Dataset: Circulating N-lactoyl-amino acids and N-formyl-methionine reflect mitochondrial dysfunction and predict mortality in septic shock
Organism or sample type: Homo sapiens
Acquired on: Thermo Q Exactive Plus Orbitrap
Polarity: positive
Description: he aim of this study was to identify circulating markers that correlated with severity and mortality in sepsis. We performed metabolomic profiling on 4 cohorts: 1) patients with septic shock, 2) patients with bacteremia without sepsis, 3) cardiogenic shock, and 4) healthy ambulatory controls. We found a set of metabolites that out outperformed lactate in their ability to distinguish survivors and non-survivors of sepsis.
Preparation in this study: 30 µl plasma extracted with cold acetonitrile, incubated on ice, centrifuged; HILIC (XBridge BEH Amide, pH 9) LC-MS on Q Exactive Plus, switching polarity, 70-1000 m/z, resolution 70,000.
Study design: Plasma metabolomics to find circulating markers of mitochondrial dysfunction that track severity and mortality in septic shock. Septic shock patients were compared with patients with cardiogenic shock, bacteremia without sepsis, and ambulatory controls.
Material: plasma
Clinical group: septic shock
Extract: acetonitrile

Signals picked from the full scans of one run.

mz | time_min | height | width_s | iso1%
168.977 | 5.54 | 4.0e7 | 6 | -
93.065 | 5.54 | 1.3e7 | 5 | -
364.931 | 5.54 | 1.1e7 | 6 | 4
266.954 | 5.54 | 8.6e6 | 6 | -
170.975 | 5.54 | 5.9e6 | 6 | -
165.967 | 5.54 | 5.9e6 | 6 | -
425.001 | 5.54 | 4.8e6 | 6 | 14
462.908 | 5.54 | 3.0e6 | 6 | -
246.004 | 5.56 | 8.1e6 | 6 | 7
170.092 | 5.56 | 6.4e6 | 13 | -
96.928 | 5.56 | 5.4e6 | 19 | -
208.048 | 5.56 | 5.2e6 | 8 | 8
173.052 | 5.56 | 5.1e6 | 6 | -
349.089 | 5.56 | 4.2e6 | 6 | 14
343.981 | 5.56 | 4.1e6 | 5 | 9
135.096 | 5.56 | 4.0e6 | 6 | -
387.045 | 5.56 | 3.4e6 | 5 | 14
328.160 | 5.56 | 3.2e6 | 5 | -
522.978 | 5.56 | 2.8e6 | 5 | -
211.007 | 5.56 | 2.7e6 | 6 | -
170.033 | 5.56 | 2.6e6 | 6 | -
132.077 | 5.56 | 2.3e6 | 6 | -
94.930 | 5.58 | 3.2e7 | 5 | -
76.076 | 5.58 | 9.7e6 | 3 | -
267.111 | 5.58 | 5.8e6 | 15 | 13
216.042 | 5.58 | 2.2e6 | 6 | -
158.056 | 5.60 | 2.5e6 | 6 | -
114.032 | 5.62 | 1.1e8 | 6 | 3
189.100 | 5.62 | 6.7e6 | 5 | 7
307.102 | 5.62 | 2.0e6 | 6 | -
209.125 | 5.64 | 1.1e8 | 6 | 6
76.076 | 5.64 | 4.4e7 | 8 | 4
140.995 | 5.64 | 5.9e6 | 6 | -
200.068 | 5.66 | 6.1e7 | 6 | 7
171.169 | 5.68 | 1.8e8 | 5 | 7
162.113 | 5.68 | 1.4e8 | 5 | 8
151.144 | 5.68 | 4.9e7 | 8 | 6
120.066 | 5.68 | 3.2e6 | 6 | -
165.131 | 5.68 | 3.2e6 | 5 | 7
129.066 | 5.70 | 9.6e6 | 4 | -
229.155 | 5.70 | 8.0e6 | 5 | 12
241.155 | 5.70 | 2.4e6 | 5 | -
317.056 | 5.70 | 2.0e6 | 6 | -
102.091 | 5.72 | 3.7e7 | 3 | 5
265.112 | 5.72 | 3.2e7 | 5 | 12
153.158 | 5.72 | 2.8e7 | 5 | -
177.160 | 5.72 | 1.5e7 | 4 | -
160.901 | 5.72 | 1.2e7 | 5 | -
218.943 | 5.72 | 7.9e6 | 5 | -
122.071 | 5.72 | 7.3e6 | 5 | -
203.176 | 5.72 | 5.1e6 | 5 | -
78.956 | 5.72 | 4.8e6 | 3 | -
144.102 | 5.72 | 3.4e6 | 5 | -
84.081 | 5.72 | 3.3e6 | 5 | -
144.048 | 5.72 | 2.3e6 | 5 | -
202.969 | 5.74 | 1.6e7 | 6 | -
120.966 | 5.74 | 1.2e7 | 6 | -
98.058 | 5.74 | 9.8e6 | 6 | -
191.114 | 5.74 | 9.3e6 | 5 | 5
193.151 | 5.74 | 6.9e6 | 7 | -
140.047 | 5.74 | 6.7e6 | 6 | 5
242.962 | 5.74 | 5.7e6 | 5 | -
184.095 | 5.74 | 5.0e6 | 7 | -
308.933 | 5.74 | 4.8e6 | 6 | -
175.140 | 5.74 | 3.5e6 | 3 | -
390.937 | 5.74 | 2.4e6 | 7 | -
284.972 | 5.76 | 3.7e7 | 7 | 6
366.975 | 5.76 | 1.2e7 | 8 | 10
120.003 | 5.76 | 1.1e7 | 6 | 4
122.010 | 5.76 | 1.1e7 | 6 | -
124.073 | 5.76 | 1.1e7 | 7 | 5
448.978 | 5.76 | 8.1e6 | 8 | 9
284.009 | 5.76 | 7.5e6 | 6 | 6
530.982 | 5.76 | 4.2e6 | 8 | 11
612.984 | 5.76 | 2.2e6 | 7 | 15
366.012 | 5.76 | 2.0e6 | 5 | -
286.016 | 5.78 | 7.1e6 | 6 | -
450.022 | 5.78 | 2.3e6 | 5 | -
530.018 | 5.78 | 2.2e6 | 5 | -
448.016 | 5.78 | 2.1e6 | 5 | -
104.992 | 5.80 | 3.8e8 | 18 | 2
186.995 | 5.80 | 2.7e8 | 33 | 4
433.005 | 5.80 | 1.1e8 | 20 | -
515.008 | 5.80 | 6.7e7 | 18 | 13
597.011 | 5.80 | 3.9e7 | 18 | 15
146.019 | 5.80 | 1.3e7 | 34 | -
352.005 | 5.80 | 1.3e7 | 32 | -
567.990 | 5.80 | 7.3e6 | 16 | 10
271.003 | 5.80 | 6.3e6 | 32 | -
435.009 | 5.80 | 2.7e6 | 20 | -
254.983 | 5.80 | 2.7e6 | 32 | -
679.014 | 5.81 | 2.1e7 | 16 | 19
761.017 | 5.81 | 1.3e7 | 15 | 20
843.020 | 5.81 | 8.5e6 | 14 | 21
526.988 | 5.81 | 7.1e6 | 18 | -
608.991 | 5.81 | 4.4e6 | 13 | -
649.993 | 5.81 | 3.7e6 | 14 | 40
268.984 | 5.81 | 3.6e6 | 32 | -
925.023 | 5.81 | 3.6e6 | 14 | 24
948.985 | 5.81 | 2.6e6 | 15 | 23
